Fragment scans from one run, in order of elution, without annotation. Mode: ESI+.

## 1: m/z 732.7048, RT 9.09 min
strong (>30%): 732.6970
medium (5-30%): 88.1127
weak (<5%): 184.0740 369.3523 370.3531 371.3547 646.6471 664.6619 697.5782 697.6055

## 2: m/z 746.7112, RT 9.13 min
strong (>30%): 746.7136
medium (5-30%): 102.1281 473.3633 523.4738 711.6256
weak (<5%): 184.0726 427.3559 445.3682 501.3951 563.5019

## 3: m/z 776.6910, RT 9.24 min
strong (>30%): 640.6281 675.6685
medium (5-30%): 88.1129 360.3548 574.4949 575.4961 577.5243 716.5840 758.5885 759.7219

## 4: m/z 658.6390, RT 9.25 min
strong (>30%): 640.6301
medium (5-30%): 360.3536 658.6479

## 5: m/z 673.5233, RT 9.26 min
strong (>30%): 638.6195
medium (5-30%): 358.3427 369.3575 673.5323
weak (<5%): 614.1796 664.6784

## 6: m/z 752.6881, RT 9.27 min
strong (>30%): 752.6898
medium (5-30%): 88.1129

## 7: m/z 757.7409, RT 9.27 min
strong (>30%): 757.7421
medium (5-30%): 100.1121 337.2486 697.5930
weak (<5%): 184.0757 282.2831 338.2473 669.5587 698.1573 739.7170

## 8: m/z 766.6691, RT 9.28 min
strong (>30%): 766.6729
medium (5-30%): 88.1136 681.6300
weak (<5%): 102.1295 184.0744 467.4039 661.6638 749.6249

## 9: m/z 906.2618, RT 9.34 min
strong (>30%): 906.2560
medium (5-30%): 355.0696 429.0872
weak (<5%): 221.0840 281.0518 295.1029 341.0164 415.0341 503.1060 889.2375

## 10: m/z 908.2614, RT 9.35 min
strong (>30%): 908.2570
medium (5-30%): 429.0890 431.0887 597.4864 599.5021 891.7046
weak (<5%): 355.0720 356.0704 357.0658 430.0891

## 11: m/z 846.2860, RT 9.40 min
strong (>30%): 846.2921
medium (5-30%): 88.1154 221.0850 281.0506 295.1025 369.1214 590.4787 758.5781 759.5765
weak (<5%): 829.6657

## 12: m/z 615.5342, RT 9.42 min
strong (>30%): 615.5298
medium (5-30%): 557.1609
weak (<5%): 277.2257 280.9984 282.0164 497.1541 522.2634 564.3518 580.3628 598.3729

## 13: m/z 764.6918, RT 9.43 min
strong (>30%): 764.6865
medium (5-30%): 102.1278 579.5302
weak (<5%): 491.3993 493.4265 495.4336 547.4708 617.1768 618.1819

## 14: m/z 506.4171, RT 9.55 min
strong (>30%): 116.1442
medium (5-30%): 88.1141
weak (<5%): 102.1284

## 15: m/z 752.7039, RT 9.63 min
strong (>30%): 453.3948 479.4089 493.4259 535.4712 563.5017 577.5187
medium (5-30%): 88.1131 467.4082 481.4255 507.4415

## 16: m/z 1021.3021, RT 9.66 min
strong (>30%): 1021.3035
weak (<5%): 59.0624 102.1281 795.6201 821.6721 845.6572 961.5830 1002.8510

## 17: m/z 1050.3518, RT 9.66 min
strong (>30%): 88.1127 184.0729 822.6766 1050.3521
medium (5-30%): 768.6364 770.6407 795.6354 847.6552 897.6917 997.6507

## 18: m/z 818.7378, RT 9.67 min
strong (>30%): 519.4360 520.4447 521.4495 522.4609 523.4634 547.4656 573.4820 600.5049 601.5101 801.6866

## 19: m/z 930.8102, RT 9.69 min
strong (>30%): 88.1128 845.6569 848.6788
medium (5-30%): 597.4911 621.4931 631.5297 635.4957 833.5372 865.5976 872.6735

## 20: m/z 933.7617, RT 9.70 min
strong (>30%): 933.7704
medium (5-30%): 848.6832
weak (<5%): 59.0637 916.7170

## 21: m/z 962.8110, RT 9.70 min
strong (>30%): 962.8041
medium (5-30%): 88.1132 651.5325 945.7567
weak (<5%): 573.4886 601.5186 649.5075 691.5247 927.7608 927.8099

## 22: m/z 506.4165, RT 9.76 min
strong (>30%): 116.1440 506.4133
medium (5-30%): 88.1135
weak (<5%): 426.3856 429.3723

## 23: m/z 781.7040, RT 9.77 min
strong (>30%): 781.6973
medium (5-30%): 579.5258 580.5266 746.6226
weak (<5%): 59.0623 507.4344 510.4501 522.4540 764.6235 771.6418

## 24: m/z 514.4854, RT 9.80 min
strong (>30%): 88.1133 514.4800
medium (5-30%): 413.2664
weak (<5%): 413.2483

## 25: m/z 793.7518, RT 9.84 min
strong (>30%): 494.4293 495.4413 496.4448 519.4415 520.4448 548.4758 575.5045 576.5074
medium (5-30%): 522.4606 547.4720

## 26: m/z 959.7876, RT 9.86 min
strong (>30%): 874.6932 899.6780
medium (5-30%): 59.0632 88.1134 900.6663 901.7155 924.8160

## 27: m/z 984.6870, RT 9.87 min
strong (>30%): 899.7059 984.6824
medium (5-30%): 823.6785

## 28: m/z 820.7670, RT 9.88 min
strong (>30%): 520.4442 521.4512 522.4596 523.4627 546.4603 547.4642 549.4791 575.4948 603.5248 803.7032

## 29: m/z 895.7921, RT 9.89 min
strong (>30%): 573.4860 574.4893 597.4861 598.4890 599.5014 600.5047 602.5212 624.5035 878.7279
medium (5-30%): 596.4739

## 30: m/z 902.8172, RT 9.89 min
strong (>30%): 102.1283 902.8077
weak (<5%): 573.4916 575.5005 600.5017 601.5136 602.5156 885.7021

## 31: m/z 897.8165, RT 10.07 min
strong (>30%): 597.4865 598.4898 599.5019 600.5046 601.5175 602.5201 880.7438
medium (5-30%): 576.5057 624.5065 862.7346

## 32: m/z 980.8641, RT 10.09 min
strong (>30%): 980.8577
medium (5-30%): 102.1285 963.7299
weak (<5%): 291.2336 655.4876 945.8288

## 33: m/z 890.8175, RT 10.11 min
strong (>30%): 88.1135 890.8076
medium (5-30%): 577.5179
weak (<5%): 575.5012 579.5342 603.5334 605.5512 873.7437

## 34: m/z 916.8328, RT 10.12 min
strong (>30%): 88.1134 916.8265
medium (5-30%): 601.5157 603.5324
weak (<5%): 899.7617 913.8950

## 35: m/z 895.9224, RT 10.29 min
strong (>30%): 88.1134 89.1163
medium (5-30%): 578.5176 827.7072 830.6655 860.7192
weak (<5%): 579.5326 593.8336 878.7420

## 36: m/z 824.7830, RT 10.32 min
strong (>30%): 524.4764 525.4790 550.4916 551.4952 578.5231 579.5267
medium (5-30%): 523.4705 549.4886 552.5067 553.5103

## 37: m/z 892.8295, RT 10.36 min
strong (>30%): 892.8257
medium (5-30%): 88.1136 575.3864 577.5153 827.6570 857.7069 875.7168 875.8535
weak (<5%): 579.5383 857.7356

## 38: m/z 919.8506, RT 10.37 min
strong (>30%): 613.8914 614.8950 615.8978 919.8499
medium (5-30%): 88.1134

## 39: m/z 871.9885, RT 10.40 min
strong (>30%): 572.5732 573.4960 574.4929 574.5798 575.5029 576.4978 598.5045 600.5914 854.8084 857.7758

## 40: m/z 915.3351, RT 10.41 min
strong (>30%): 610.8716 611.8781 612.8842 915.3289
medium (5-30%): 609.8654 613.8904
weak (<5%): 614.8917

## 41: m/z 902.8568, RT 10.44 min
strong (>30%): 600.5094 601.5159 602.5240 603.5287 604.5395 605.5433 885.7842
medium (5-30%): 578.5246 628.5399 629.5448

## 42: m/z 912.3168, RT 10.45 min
strong (>30%): 591.5343 894.8646 912.3165
medium (5-30%): 607.8515 608.8602 609.8646 610.8749 613.5224 625.5189 895.7752

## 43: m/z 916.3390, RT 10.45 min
strong (>30%): 611.8807 612.8873 916.3414
medium (5-30%): 613.8940
weak (<5%): 610.8714 614.8954

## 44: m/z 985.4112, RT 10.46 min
strong (>30%): 102.1288 985.4091
medium (5-30%): 88.1134 103.1332 968.8445

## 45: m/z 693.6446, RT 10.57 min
strong (>30%): 370.3549 371.3583 372.3610
medium (5-30%): 369.3507

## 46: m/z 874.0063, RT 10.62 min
strong (>30%): 575.5057 576.5084 600.5084 856.7471
medium (5-30%): 369.3537 573.4905 574.4957 574.5967 599.4990 602.5240

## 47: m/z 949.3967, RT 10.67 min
strong (>30%): 644.9446 949.4041
medium (5-30%): 102.1281 612.8814 613.8945 645.9485
weak (<5%): 88.1135 601.5290 603.5387 605.5477

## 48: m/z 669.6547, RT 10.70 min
strong (>30%): 370.3557 371.3593 372.3625
medium (5-30%): 369.3524

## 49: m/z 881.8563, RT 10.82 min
strong (>30%): 551.5027 552.5052 579.5229 580.5330 607.5612 608.5676
medium (5-30%): 578.5204 581.5382 582.5438 606.5519

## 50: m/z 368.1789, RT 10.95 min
strong (>30%): 88.1131 102.1293 281.1004 281.1603 281.2050
medium (5-30%): 89.1156 225.1110 351.1427 351.2513 351.2856

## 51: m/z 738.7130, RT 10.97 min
strong (>30%): 88.1126 738.7026
medium (5-30%): 685.5623 703.5831
weak (<5%): 369.3535 433.2803 449.4152 580.5373 580.5530 721.4650

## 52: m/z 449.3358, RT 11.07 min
strong (>30%): 59.0635 102.1290
medium (5-30%): 88.1148
weak (<5%): 414.2965

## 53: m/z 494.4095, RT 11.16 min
strong (>30%): 102.1285 103.1318 494.4122
medium (5-30%): 104.1355
weak (<5%): 88.1134

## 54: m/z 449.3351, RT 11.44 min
strong (>30%): 59.0628
medium (5-30%): 102.1286
weak (<5%): 88.1134

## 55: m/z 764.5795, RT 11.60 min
strong (>30%): 764.5736
medium (5-30%): 102.1282 579.5336 617.1791
weak (<5%): 88.1134 616.1771 623.5034 667.2682 704.2714 729.6122

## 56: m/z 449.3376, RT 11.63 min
strong (>30%): 59.0627 449.3419
weak (<5%): 102.1284

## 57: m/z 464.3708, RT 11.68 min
strong (>30%): 74.0979 464.3751
medium (5-30%): 88.1128 447.1204
weak (<5%): 102.1278 149.0219 343.0151 381.2149

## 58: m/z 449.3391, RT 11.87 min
strong (>30%): 59.0627 449.3412
weak (<5%): 102.1286

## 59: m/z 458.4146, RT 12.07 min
strong (>30%): 88.1129 458.4196
medium (5-30%): 398.2964 441.3202

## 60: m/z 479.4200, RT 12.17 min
strong (>30%): 88.1135
medium (5-30%): 89.1165

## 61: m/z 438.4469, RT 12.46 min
strong (>30%): 88.1129 351.2018 421.3516 438.4499
medium (5-30%): 89.1160 102.1291 239.1483 337.2250 378.2478 397.2942

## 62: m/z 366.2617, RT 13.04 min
strong (>30%): 88.1132 279.0933
medium (5-30%): 201.0459 366.2616
weak (<5%): 331.2527

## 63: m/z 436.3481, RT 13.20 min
strong (>30%): 88.1133 102.1283 149.0235 391.2850 419.3167
medium (5-30%): 89.1169 349.1919 349.2243 353.2130 401.2960

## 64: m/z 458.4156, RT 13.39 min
strong (>30%): 88.1128 458.4187
medium (5-30%): 398.2968 441.3190

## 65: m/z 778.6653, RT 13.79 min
strong (>30%): 743.6218 778.6584
medium (5-30%): 221.0482 461.2940 473.3299 725.6119 761.6301

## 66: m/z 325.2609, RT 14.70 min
strong (>30%): 88.1130 325.2616
medium (5-30%): 208.1693 222.9772 223.1074 224.1760 238.1560 242.1856 264.9875 283.1816

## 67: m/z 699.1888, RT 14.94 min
strong (>30%): 639.1613 699.1820
medium (5-30%): 522.1426 579.5347 595.1742 601.5158 657.1709
weak (<5%): 638.1589

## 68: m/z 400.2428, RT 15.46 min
strong (>30%): 88.1132
medium (5-30%): 271.1533 383.2775

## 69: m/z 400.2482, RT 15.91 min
strong (>30%): 88.1134 400.2496
medium (5-30%): 271.1537 383.2772

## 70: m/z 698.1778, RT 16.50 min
strong (>30%): 638.1583 698.1776
medium (5-30%): 521.1390 594.1688 656.1682

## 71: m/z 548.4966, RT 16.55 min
strong (>30%): 149.0591 419.3526 475.4138 548.5031
medium (5-30%): 107.0492 163.1118 167.0697 489.2511 531.4776
weak (<5%): 102.1286

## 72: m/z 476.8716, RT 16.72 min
strong (>30%): 263.0211 398.8355 416.9088 416.9610 432.9751 460.2850
medium (5-30%): 88.1133 128.9538 269.0367 440.8752

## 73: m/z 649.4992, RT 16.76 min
strong (>30%): 562.4011 649.5010
medium (5-30%): 88.1128

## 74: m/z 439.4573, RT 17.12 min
strong (>30%): 88.1133 439.4617
medium (5-30%): 102.1292 352.3579

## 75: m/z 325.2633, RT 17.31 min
strong (>30%): 88.1136 325.2641
medium (5-30%): 208.1697 222.9767 223.1074 224.1759 238.1562 242.1863 264.9871 266.1844

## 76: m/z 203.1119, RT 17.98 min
strong (>30%): 82.9990 101.0088 143.0565 203.1103
medium (5-30%): 125.0081 128.9483 143.0280 144.0573 160.1165 175.0645

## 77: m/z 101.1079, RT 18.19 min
strong (>30%): 59.0638 101.1090
medium (5-30%): 56.0618 84.0906
weak (<5%): 55.0567 60.0478 82.9978

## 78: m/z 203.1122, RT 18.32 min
strong (>30%): 82.9987 101.0088 143.0558 203.1131
medium (5-30%): 101.9507 143.0204 143.0334 161.0622 173.1089 187.1248

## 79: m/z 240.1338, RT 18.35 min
strong (>30%): 127.0870 240.1346
medium (5-30%): 84.0821 85.0413 180.9778 198.0903 223.1201
weak (<5%): 149.0219 181.0958 198.1243

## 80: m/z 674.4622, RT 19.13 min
strong (>30%): 674.4618
medium (5-30%): 88.1133 614.1818
weak (<5%): 616.1697 616.1840

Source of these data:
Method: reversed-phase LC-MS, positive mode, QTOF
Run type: pooled QC
Title: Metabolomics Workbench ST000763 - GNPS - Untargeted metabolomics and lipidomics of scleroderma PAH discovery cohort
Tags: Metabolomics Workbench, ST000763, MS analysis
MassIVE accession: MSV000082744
